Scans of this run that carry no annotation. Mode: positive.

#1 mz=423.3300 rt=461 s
277.2508 / 100; 277.8707 / 9; 376.3958 / 3; 377.4268 / 27; 378.4045 / 46;
405.3522 / 4

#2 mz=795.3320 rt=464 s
409.2585 / 100; 423.3681 / 16; 461.4694 / 16; 609.2119 / 22; 633.6576 / 17;
665.6320 / 24; 675.6316 / 23; 735.7196 / 21; 759.4462 / 35; 761.7224 / 19;
763.7233 / 38; 777.6368 / 57; 778.5846 / 31; 782.7379 / 26

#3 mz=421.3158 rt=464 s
376.4583 / 74; 377.4317 / 100; 378.1962 / 10

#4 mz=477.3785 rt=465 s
140.0672 / 4; 277.2683 / 10; 337.4196 / 6; 348.3956 / 19; 364.4085 / 50;
365.3976 / 15; 376.3826 / 100; 377.3964 / 80; 378.3950 / 16; 414.3521 / 3;
419.4666 / 5; 432.3536 / 10; 459.5318 / 7; 460.5231 / 5

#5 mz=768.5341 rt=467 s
193.2134 / 36; 237.9457 / 24; 306.0891 / 14; 310.1608 / 17; 328.3025 / 17;
548.6676 / 23; 566.2772 / 32; 671.6808 / 27; 678.0381 / 17; 687.4857 / 14;
690.3483 / 14; 716.2914 / 26; 735.1472 / 39; 751.7794 / 100

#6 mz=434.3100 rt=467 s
371.4384 / 6; 376.4391 / 11; 388.3930 / 16; 389.3853 / 100; 416.4454 / 5

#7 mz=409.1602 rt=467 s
203.2601 / 3; 249.2737 / 4; 307.3399 / 4; 308.2740 / 100; 309.3026 / 71;
338.4129 / 4; 349.4146 / 9; 350.3679 / 5; 351.4193 / 10; 363.4492 / 5;
364.3575 / 46; 390.3886 / 26; 391.4107 / 44; 392.4112 / 5

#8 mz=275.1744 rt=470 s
177.2309 / 2; 189.1970 / 6; 191.2268 / 3; 201.2307 / 4; 203.1613 / 3;
205.2262 / 2; 217.2141 / 13; 219.1998 / 100; 220.0062 / 4; 233.2393 / 11;
239.3022 / 3; 257.2262 / 51; 258.2601 / 4

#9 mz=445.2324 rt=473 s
217.1859 / 10; 267.7675 / 8; 287.3401 / 10; 330.2180 / 7; 339.2950 / 8;
373.3592 / 19; 378.3836 / 13; 385.3752 / 9; 398.7156 / 16; 400.3870 / 13;
410.3434 / 14; 427.4863 / 17; 429.3159 / 100; 430.4597 / 15

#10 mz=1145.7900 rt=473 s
326.7590 / 13; 327.6591 / 8; 336.6821 / 22; 373.7520 / 8; 404.9008 / 11;
537.3843 / 20; 734.9764 / 11; 947.7402 / 12; 963.2552 / 23; 987.3247 / 27;
1011.4899 / 11; 1069.4066 / 15; 1078.8217 / 22; 1135.5042 / 100

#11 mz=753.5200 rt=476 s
376.4575 / 58; 377.4478 / 100; 378.4599 / 63

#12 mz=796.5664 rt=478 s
345.2180 / 36; 558.3759 / 40; 573.4545 / 31; 581.3825 / 74; 606.8044 / 31;
625.5226 / 44; 699.5646 / 49; 700.6489 / 39; 723.5417 / 40; 734.6733 / 35;
748.5742 / 37; 754.0768 / 33; 778.5237 / 45; 779.8851 / 100

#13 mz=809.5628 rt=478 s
352.9729 / 7; 377.4307 / 8; 416.3550 / 23; 433.4050 / 20; 434.3788 / 100;
461.5458 / 9; 561.2767 / 8; 621.1489 / 8; 689.6935 / 17; 722.6749 / 7;
773.3551 / 8; 779.8256 / 7; 791.7657 / 21; 792.7169 / 8

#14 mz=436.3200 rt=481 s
185.1480 / 2; 324.2775 / 3; 334.2827 / 2; 376.4658 / 23; 377.4606 / 100;
378.4217 / 25; 379.3097 / 3; 404.4841 / 4; 418.3851 / 25; 419.4302 / 25

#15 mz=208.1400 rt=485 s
63.0419 / 49; 85.0741 / 65; 89.8666 / 19; 91.0702 / 25; 136.1473 / 78;
137.1528 / 45; 148.1254 / 32; 149.9586 / 100; 153.1043 / 43; 158.1450 / 15;
163.1134 / 22

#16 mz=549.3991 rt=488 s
98.0965 / 11; 156.1383 / 100; 174.1488 / 41; 376.2597 / 8

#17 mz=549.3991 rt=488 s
156.1645 / 10; 174.2104 / 20; 376.3804 / 59; 377.2908 / 3; 530.9232 / 7;
531.5721 / 100

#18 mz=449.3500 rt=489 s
376.2595 / 100; 377.2629 / 10; 404.2907 / 5; 449.3484 / 15

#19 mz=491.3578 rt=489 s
99.0803 / 2; 116.1069 / 100; 116.1432 / 11; 376.2592 / 58

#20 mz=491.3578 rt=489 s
116.1280 / 24; 376.3850 / 100; 377.4302 / 3; 433.4376 / 10

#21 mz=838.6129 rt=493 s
208.1611 / 84; 462.4078 / 22; 618.4851 / 23; 631.7832 / 70; 637.7369 / 29;
650.9298 / 20; 653.8721 / 93; 671.8705 / 18; 740.8390 / 54; 750.2914 / 30;
751.8214 / 100; 775.9408 / 31; 794.6312 / 29; 820.7421 / 41

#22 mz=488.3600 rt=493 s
113.1058 / 70; 362.2139 / 8; 374.3306 / 9; 376.3487 / 100; 377.2497 / 4;
391.4208 / 3; 425.3405 / 4; 428.3973 / 4; 430.3222 / 3; 453.3956 / 2;
470.3563 / 28; 471.3907 / 11

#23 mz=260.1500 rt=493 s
175.0869 / 1; 176.0946 / 1; 177.0788 / 1; 245.1289 / 11; 260.1516 / 100

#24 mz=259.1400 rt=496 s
137.1709 / 14; 138.1030 / 8; 149.1357 / 4; 185.1704 / 12; 189.1900 / 2;
201.2553 / 14; 203.1274 / 32; 213.1674 / 3; 215.2482 / 5; 217.1560 / 100;
217.9663 / 3; 227.2253 / 2; 231.2126 / 9; 241.2642 / 23

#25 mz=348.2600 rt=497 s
213.2595 / 4; 263.3019 / 7; 264.2044 / 100; 265.1860 / 23; 292.2955 / 87;
301.2545 / 4; 305.3370 / 4; 306.2941 / 74; 307.2293 / 5; 313.3322 / 6;
316.3326 / 11; 320.3728 / 8; 330.3330 / 74; 331.3012 / 23

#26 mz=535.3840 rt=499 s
142.1226 / 100; 160.1331 / 66; 376.2594 / 14

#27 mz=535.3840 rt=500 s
142.1286 / 6; 160.1777 / 10; 376.4109 / 71; 377.4034 / 3; 517.5504 / 100

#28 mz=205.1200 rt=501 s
68.9319 / 2; 110.1513 / 3; 123.1459 / 4; 145.1472 / 7; 150.0658 / 4;
163.1708 / 72; 173.1450 / 5; 177.9350 / 7; 187.1725 / 100; 188.0088 / 6

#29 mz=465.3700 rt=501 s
353.3778 / 10; 376.4000 / 62; 377.4247 / 100; 378.3820 / 75; 379.3248 / 6;
391.3777 / 4; 402.2866 / 10; 405.4124 / 7; 406.8145 / 3; 407.4862 / 5;
420.4513 / 10; 433.3570 / 14; 446.7822 / 8; 447.4982 / 21

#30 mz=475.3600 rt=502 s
100.1122 / 66; 376.2595 / 100; 475.3620 / 18

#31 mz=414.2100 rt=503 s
255.2892 / 12; 312.2565 / 21; 330.3230 / 19; 339.3351 / 14; 340.2507 / 13;
351.3412 / 54; 354.3966 / 12; 369.4171 / 49; 378.4003 / 15; 379.3757 / 25;
382.2682 / 15; 395.4520 / 43; 396.3687 / 100; 397.4096 / 95

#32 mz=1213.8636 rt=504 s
242.8422 / 22; 518.3625 / 28; 639.4356 / 42; 710.7001 / 38; 770.6161 / 27;
812.9352 / 35; 870.8735 / 24; 916.8130 / 39; 1085.8816 / 35; 1107.6263 / 38;
1128.1637 / 52; 1183.8037 / 59; 1197.3147 / 100; 1198.2014 / 42

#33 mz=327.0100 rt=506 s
175.0898 / 11; 251.0837 / 100; 251.7963 / 17; 309.3566 / 3

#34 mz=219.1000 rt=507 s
123.1488 / 2; 135.0802 / 24; 149.1930 / 10; 159.1225 / 4; 173.1037 / 9;
173.9525 / 3; 175.1938 / 13; 190.2361 / 7; 191.1864 / 100; 192.1161 / 65;
192.7705 / 3; 201.1912 / 40; 202.0455 / 7; 204.2528 / 2

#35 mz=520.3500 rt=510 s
119.0490 / 4; 133.0854 / 10; 140.1431 / 6; 142.1223 / 23; 143.1258 / 24;
144.1383 / 100; 145.0975 / 11; 145.1410 / 35; 186.0684 / 3; 258.3177 / 4;
343.2256 / 5; 376.2607 / 7; 377.2641 / 20; 378.2638 / 6

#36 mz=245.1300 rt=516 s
147.0623 / 7; 149.1508 / 34; 161.1974 / 11; 162.1670 / 32; 173.1398 / 43;
175.1711 / 33; 187.1292 / 54; 199.2013 / 16; 201.2128 / 42; 203.1666 / 69;
203.8870 / 10; 213.2660 / 11; 227.2818 / 100; 228.2028 / 11

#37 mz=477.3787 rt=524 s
209.2592 / 16; 337.3890 / 3; 364.4200 / 5; 376.3885 / 100; 377.3777 / 60;
378.3703 / 12; 390.4237 / 2; 419.3529 / 2; 432.3818 / 2; 459.5146 / 9;
460.4777 / 3

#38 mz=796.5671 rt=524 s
263.2604 / 85; 333.7773 / 67; 364.2719 / 67; 653.3889 / 84; 682.0226 / 72;
695.7704 / 70; 701.8129 / 64; 724.5179 / 93; 725.6417 / 95; 746.8719 / 71;
760.4673 / 93; 764.5496 / 88; 778.2910 / 100; 778.9418 / 76

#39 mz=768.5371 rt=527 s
327.8837 / 36; 458.2044 / 31; 513.5310 / 62; 552.7844 / 28; 578.4554 / 35;
606.8798 / 100; 608.5621 / 24; 629.5995 / 46; 634.2998 / 27; 652.5796 / 49;
687.7526 / 49; 750.8999 / 61; 752.2942 / 90; 760.2238 / 57

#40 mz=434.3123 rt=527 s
234.1862 / 7; 323.1910 / 11; 334.8660 / 25; 336.0128 / 5; 376.4312 / 100;
377.3804 / 19; 378.1928 / 5; 381.4594 / 18; 383.4273 / 6; 388.3453 / 6;
389.3893 / 5; 406.3481 / 11; 416.2862 / 46; 417.4094 / 23

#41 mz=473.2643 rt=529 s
373.7260 / 13; 374.3615 / 100; 388.4237 / 15; 409.3745 / 20; 410.4554 / 19;
413.4426 / 18; 415.3314 / 14; 417.4656 / 32; 426.4404 / 30; 427.3518 / 20;
441.4631 / 19; 454.4023 / 30; 455.4210 / 66; 456.4102 / 21

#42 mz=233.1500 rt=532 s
111.1362 / 3; 135.1183 / 43; 135.8976 / 3; 149.1743 / 40; 161.1711 / 7;
175.1660 / 10; 205.2142 / 21; 215.2439 / 100

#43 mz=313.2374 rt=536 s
99.0944 / 15; 151.1681 / 6; 171.1933 / 11; 191.1155 / 27; 239.2592 / 8;
240.2409 / 6; 253.2982 / 11; 257.2670 / 7; 267.3299 / 24; 277.3113 / 13;
283.2247 / 18; 285.3299 / 5; 295.2781 / 100; 296.2118 / 7

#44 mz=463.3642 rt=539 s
376.3904 / 100; 377.1740 / 5; 387.4264 / 3; 403.3925 / 3; 404.4706 / 2;
405.4131 / 5; 407.3315 / 2; 417.5094 / 8; 418.4313 / 30; 427.4013 / 2;
444.7003 / 4; 445.5140 / 10; 446.3814 / 11

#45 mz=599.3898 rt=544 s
138.1173 / 11; 184.1942 / 8; 210.2110 / 45; 216.1373 / 63; 298.2910 / 67;
302.2687 / 35; 385.3888 / 67; 416.3426 / 44; 467.4749 / 100; 538.5278 / 8;
539.4686 / 7; 541.5577 / 6; 567.4163 / 7; 581.5439 / 11

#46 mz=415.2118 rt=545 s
119.1006 / 100; 120.0912 / 32; 127.0998 / 8; 133.1294 / 4; 247.2602 / 4;
277.1984 / 7; 278.1706 / 5; 295.1569 / 25; 296.1642 / 18; 332.3038 / 8;
353.3461 / 12; 371.3249 / 11; 398.4501 / 13; 399.4192 / 4

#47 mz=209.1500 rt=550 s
121.1647 / 4; 135.1203 / 12; 149.1319 / 14; 153.0648 / 23; 163.1714 / 11;
167.1098 / 9; 191.2193 / 100; 191.9189 / 11

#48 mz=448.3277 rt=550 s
346.3864 / 12; 367.2911 / 9; 374.4354 / 24; 375.3763 / 43; 376.3790 / 11;
385.3152 / 45; 388.3951 / 15; 390.4361 / 66; 392.3055 / 15; 403.4093 / 69;
429.2533 / 17; 430.4041 / 100; 431.3802 / 37; 432.2757 / 15

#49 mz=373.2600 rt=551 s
271.3396 / 7; 290.2355 / 13; 294.3418 / 3; 310.3799 / 14; 315.3297 / 4;
317.3154 / 47; 318.2159 / 7; 327.3647 / 11; 330.1803 / 4; 341.2050 / 5;
355.4190 / 100; 356.3357 / 82; 357.2092 / 11; 359.3797 / 11

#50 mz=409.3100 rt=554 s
156.1962 / 21; 254.2733 / 22; 280.3081 / 10; 297.3417 / 11; 320.3426 / 9;
327.3004 / 16; 336.3564 / 21; 349.3311 / 8; 363.4034 / 8; 390.4754 / 11;
391.4189 / 52; 392.4086 / 74; 393.4232 / 18; 394.4000 / 100

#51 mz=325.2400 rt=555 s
123.1246 / 30; 137.1691 / 15; 140.0976 / 13; 161.2039 / 33; 181.1207 / 18;
207.2341 / 12; 223.2840 / 27; 224.1776 / 13; 233.2840 / 49; 251.2305 / 100;
255.3186 / 26; 265.2578 / 90; 269.3099 / 25; 293.3649 / 20

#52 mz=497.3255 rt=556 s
116.1064 / 7; 123.0805 / 6; 140.1434 / 12; 149.0599 / 6; 152.0985 / 4;
181.0836 / 4; 183.1562 / 4; 328.8500 / 5; 361.1613 / 4; 377.2575 / 4;
384.2709 / 20; 410.2201 / 100; 437.3301 / 6; 457.1115 / 4

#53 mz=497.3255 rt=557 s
379.4438 / 6; 383.4157 / 6; 384.4042 / 25; 385.4150 / 6; 410.3778 / 100;
423.4926 / 6; 436.7245 / 6; 437.4605 / 17; 439.4460 / 15; 451.4816 / 8;
452.3560 / 15; 465.5031 / 10; 479.4926 / 55; 480.5075 / 16

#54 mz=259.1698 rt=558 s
137.0938 / 79; 149.1143 / 32; 165.1506 / 11; 185.1837 / 10; 187.2339 / 7;
189.2210 / 15; 199.2299 / 13; 201.2375 / 27; 203.1901 / 48; 215.2381 / 70;
216.0692 / 7; 217.2288 / 100; 241.2634 / 86; 242.0867 / 7

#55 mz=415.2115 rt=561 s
91.0827 / 2; 119.1356 / 100; 127.0429 / 6; 133.0769 / 5; 247.1555 / 3;
277.2034 / 8; 279.2417 / 4; 295.2780 / 34; 397.3785 / 8

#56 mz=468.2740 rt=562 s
335.4081 / 12; 384.3772 / 19; 405.3949 / 40; 408.4713 / 17; 409.4567 / 13;
410.4055 / 44; 411.4943 / 16; 421.5143 / 11; 423.3925 / 53; 433.4406 / 14;
436.4718 / 13; 449.5371 / 41; 450.4495 / 100; 451.4010 / 51

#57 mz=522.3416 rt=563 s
209.2612 / 42; 409.4859 / 12; 410.4616 / 19; 459.5078 / 16; 462.5076 / 7;
463.4347 / 5; 464.4862 / 19; 477.4311 / 100; 478.1730 / 5; 486.5375 / 4;
490.4014 / 9; 503.7205 / 8; 504.5504 / 47; 505.5311 / 20

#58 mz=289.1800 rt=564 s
149.1117 / 15; 151.1323 / 4; 167.1654 / 5; 177.2007 / 5; 189.2181 / 6;
205.2465 / 6; 217.2483 / 4; 229.2620 / 11; 231.2397 / 9; 233.2224 / 10;
243.3053 / 12; 247.2715 / 6; 271.3122 / 100; 272.2649 / 9

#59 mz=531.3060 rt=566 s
376.4282 / 96; 390.3939 / 51; 413.4190 / 23; 415.5022 / 22; 430.4715 / 20;
455.5517 / 33; 468.4355 / 39; 471.4572 / 56; 473.4770 / 33; 486.5661 / 21;
499.5379 / 51; 512.6702 / 21; 513.5022 / 100; 514.4694 / 45

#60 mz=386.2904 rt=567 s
255.2501 / 51; 255.9270 / 5; 305.3137 / 3; 321.8732 / 3; 323.2947 / 100;
323.9839 / 6; 341.2933 / 45; 351.3959 / 5; 354.3631 / 2; 368.4066 / 9;
369.3901 / 8

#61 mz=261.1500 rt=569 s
139.0712 / 17; 149.1259 / 12; 185.2354 / 8; 197.2216 / 5; 198.2423 / 4;
201.2161 / 8; 203.2106 / 22; 205.1205 / 10; 215.2180 / 19; 217.2117 / 11;
219.1827 / 7; 233.2110 / 18; 243.2298 / 100; 244.0618 / 7

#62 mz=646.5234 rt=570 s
140.0688 / 2; 395.3850 / 4; 492.5778 / 3; 507.5408 / 27; 533.6252 / 11;
534.5616 / 100; 535.4341 / 2; 557.5187 / 2; 583.5015 / 2; 628.5778 / 3;
631.6832 / 3

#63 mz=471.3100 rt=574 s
123.1169 / 8; 162.0761 / 6; 184.1694 / 5; 202.1071 / 11; 221.1508 / 2;
284.1854 / 4; 302.1961 / 7; 324.2170 / 11; 331.1862 / 23; 342.1582 / 2;
371.2176 / 80; 415.2433 / 3; 424.3058 / 9; 471.3056 / 100

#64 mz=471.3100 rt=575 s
302.2673 / 6; 331.2872 / 16; 371.3444 / 100; 372.3369 / 3; 411.3757 / 4;
413.4025 / 3; 415.3867 / 6; 424.4459 / 17; 425.4539 / 3; 426.3540 / 20;
441.4197 / 4; 452.4861 / 3; 453.4156 / 10; 454.4280 / 4

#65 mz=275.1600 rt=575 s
149.1133 / 10; 153.1546 / 100; 187.2272 / 3; 191.2407 / 4; 201.1928 / 4;
205.2079 / 4; 217.2543 / 5; 219.2125 / 14; 231.2593 / 6; 233.2379 / 7;
239.2629 / 4; 247.2952 / 11; 257.2743 / 51; 258.2519 / 4

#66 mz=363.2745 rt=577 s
163.1212 / 9; 209.1917 / 100; 209.8252 / 14; 247.1055 / 15; 289.3322 / 14;
291.3401 / 53; 303.3185 / 64; 305.3354 / 13; 306.2990 / 10; 307.3505 / 15;
327.3874 / 9; 345.3814 / 69; 346.3773 / 17; 348.3202 / 24

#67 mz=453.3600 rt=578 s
138.1277 / 4; 140.1069 / 8; 199.1446 / 2; 217.1543 / 5; 393.2747 / 100;
408.2975 / 11

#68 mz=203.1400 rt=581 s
105.1126 / 13; 109.1432 / 8; 116.9914 / 4; 121.1291 / 9; 133.0336 / 46;
135.1701 / 15; 143.0936 / 37; 145.9359 / 4; 147.8647 / 3; 161.1205 / 68;
162.0666 / 13; 175.1789 / 41; 185.2003 / 100; 186.1586 / 10

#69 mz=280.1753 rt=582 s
89.0592 / 38; 137.0889 / 4; 145.0734 / 100; 145.8591 / 4; 151.0751 / 23;
152.1741 / 4; 207.2658 / 22; 220.1924 / 6; 221.2353 / 4; 232.2808 / 26;
234.2887 / 12; 235.1414 / 5; 263.2013 / 85; 263.8042 / 6

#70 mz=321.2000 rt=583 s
154.1965 / 7; 155.1902 / 4; 223.2565 / 2; 245.2835 / 100; 246.0935 / 7;
285.3524 / 3; 289.3469 / 6; 291.3586 / 13; 303.3786 / 25; 304.2380 / 2

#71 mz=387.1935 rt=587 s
105.0697 / 3; 140.1434 / 3; 175.0154 / 8; 176.0182 / 4; 231.0773 / 4;
232.0816 / 4; 275.0689 / 4; 276.0709 / 6; 304.1653 / 16; 316.1920 / 3;
328.2258 / 3; 331.1301 / 29; 332.1336 / 100; 370.2131 / 7

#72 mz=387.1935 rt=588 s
331.2660 / 56; 332.2602 / 100; 333.1793 / 3; 369.3759 / 2; 370.3549 / 7;
371.3304 / 2

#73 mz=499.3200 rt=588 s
90.1187 / 8; 116.1070 / 10; 149.0588 / 11; 157.8694 / 7; 188.0077 / 8;
234.2947 / 7; 243.8961 / 6; 253.0518 / 7; 259.2436 / 9; 295.2870 / 7;
307.2141 / 7; 412.2169 / 100; 439.2624 / 8; 442.2658 / 7

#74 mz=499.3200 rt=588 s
398.4088 / 12; 411.4788 / 23; 412.4416 / 100; 425.3886 / 9; 439.3055 / 15;
440.5285 / 8; 441.4379 / 21; 453.4652 / 11; 454.4430 / 23; 463.2643 / 10;
467.4184 / 13; 481.3003 / 50; 482.3421 / 21; 490.4424 / 15

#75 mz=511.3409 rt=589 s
364.2563 / 7; 398.3914 / 7; 399.3967 / 19; 406.4254 / 7; 410.4367 / 52;
411.4551 / 10; 412.3625 / 100; 437.4413 / 9; 451.3990 / 24; 453.4877 / 36;
466.5069 / 30; 479.5403 / 7; 493.5487 / 35; 494.4750 / 11

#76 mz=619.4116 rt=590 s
138.1169 / 23; 153.1182 / 4; 181.1422 / 2; 210.2241 / 100; 479.5586 / 3;
506.5552 / 16; 507.4877 / 22; 525.5132 / 3; 543.3298 / 6; 545.5164 / 4;
559.5489 / 4; 561.5807 / 6; 587.5850 / 2; 601.4681 / 9

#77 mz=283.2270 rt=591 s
109.1013 / 3; 133.0648 / 8; 161.0596 / 67; 219.0802 / 3; 227.0831 / 18;
229.0988 / 2; 237.0908 / 8; 237.1275 / 2; 265.1223 / 100; 265.2141 / 6

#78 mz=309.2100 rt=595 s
140.1847 / 6; 193.1667 / 9; 221.2162 / 11; 223.1905 / 3; 251.2352 / 7;
252.1920 / 3; 253.2675 / 36; 263.2784 / 13; 267.3344 / 3; 273.3211 / 19;
277.2646 / 40; 281.3141 / 15; 291.3332 / 100; 292.2507 / 6

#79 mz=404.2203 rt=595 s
95.0854 / 4; 109.1015 / 3; 149.0593 / 4; 154.0862 / 4; 251.1601 / 5;
292.2017 / 42; 302.1862 / 12; 314.2452 / 3; 320.1595 / 3; 320.1982 / 4;
330.2179 / 6; 376.2593 / 100; 386.2789 / 25; 387.3002 / 5

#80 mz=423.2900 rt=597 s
96.1103 / 33; 169.1688 / 24; 255.2554 / 4; 307.2800 / 5; 310.3773 / 4;
321.3139 / 5; 350.3392 / 100; 365.4405 / 5; 376.3845 / 7; 377.3821 / 51;
378.3766 / 47; 391.3430 / 5; 404.6866 / 5; 405.3920 / 31

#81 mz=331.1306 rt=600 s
149.1762 / 7; 175.0726 / 41; 181.2110 / 5; 209.2550 / 14; 231.1636 / 29;
243.0813 / 4; 261.3167 / 3; 273.3312 / 8; 275.1394 / 100; 276.0364 / 5;
285.2988 / 8; 312.7128 / 5; 313.3759 / 53; 314.3530 / 6

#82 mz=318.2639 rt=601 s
123.1593 / 6; 165.0823 / 3; 196.2102 / 6; 209.2308 / 5; 219.2199 / 5;
227.8632 / 3; 244.1623 / 6; 245.2886 / 3; 247.3115 / 3; 261.9955 / 18;
262.8307 / 5; 290.3071 / 6; 300.3744 / 100; 301.2701 / 44

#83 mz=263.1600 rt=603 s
123.0803 / 4; 135.0803 / 7; 141.0909 / 100; 149.0596 / 17; 149.0959 / 5;
175.1114 / 3; 189.1273 / 11; 217.1220 / 16; 217.1600 / 4; 233.1534 / 4;
244.1412 / 5; 245.1167 / 3; 245.1545 / 15; 263.1638 / 82

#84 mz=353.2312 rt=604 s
149.0788 / 7; 231.1805 / 11; 251.2219 / 10; 269.1874 / 32; 277.3033 / 44;
279.3384 / 7; 293.2896 / 10; 295.2726 / 9; 297.0411 / 8; 307.3624 / 21;
321.3088 / 32; 325.3980 / 6; 334.7066 / 6; 335.3969 / 100

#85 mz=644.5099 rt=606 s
505.5506 / 51; 514.5409 / 19; 531.5139 / 8; 532.5564 / 95; 554.7228 / 6;
584.5880 / 4; 586.5649 / 5; 599.6312 / 4; 600.7396 / 100; 601.5874 / 4;
602.8224 / 7; 626.6748 / 53; 627.6799 / 12; 629.8232 / 6

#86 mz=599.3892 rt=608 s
166.2162 / 5; 184.1641 / 51; 196.2068 / 6; 216.1655 / 61; 298.2388 / 100;
298.8582 / 6; 302.2849 / 30; 376.3983 / 6; 385.4343 / 20; 459.3828 / 12;
467.4496 / 42; 499.4119 / 95; 554.4949 / 30; 581.5410 / 11

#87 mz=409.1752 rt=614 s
306.3738 / 11; 307.3213 / 9; 308.3154 / 8; 332.3759 / 6; 349.3279 / 14;
350.3516 / 6; 351.4269 / 9; 353.3329 / 7; 363.4344 / 13; 364.3880 / 6;
373.4413 / 7; 390.4298 / 31; 391.4284 / 100; 392.4709 / 15

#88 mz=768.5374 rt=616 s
202.1706 / 2; 302.3518 / 5; 385.4210 / 48; 467.5326 / 100; 468.3108 / 5;
485.5266 / 5; 585.5952 / 58; 707.7609 / 4; 750.7928 / 5

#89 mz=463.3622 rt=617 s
376.3861 / 27; 387.4722 / 4; 390.4452 / 4; 403.4726 / 4; 404.4019 / 4;
405.4636 / 11; 407.1996 / 100; 417.3771 / 10; 418.4730 / 12; 427.4968 / 4;
431.3837 / 9; 444.4896 / 4; 445.4341 / 43; 446.3597 / 22

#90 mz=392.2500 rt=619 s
207.1124 / 2; 308.1968 / 100; 374.2436 / 52; 392.2537 / 54

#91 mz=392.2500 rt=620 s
374.4335 / 100; 375.1451 / 10

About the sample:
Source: Homo sapiens
MS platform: LTQ Orbitrap Velos
Preparation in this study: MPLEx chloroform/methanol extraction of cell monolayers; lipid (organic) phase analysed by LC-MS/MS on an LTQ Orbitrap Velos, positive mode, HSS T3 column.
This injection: treatment: mock infection; material: primary human airway epithelial cells; time: 24 h; method: lipidomics LC-MS/MS positive mode, HSS T3 column, LTQ Orbitrap Velos
Dataset: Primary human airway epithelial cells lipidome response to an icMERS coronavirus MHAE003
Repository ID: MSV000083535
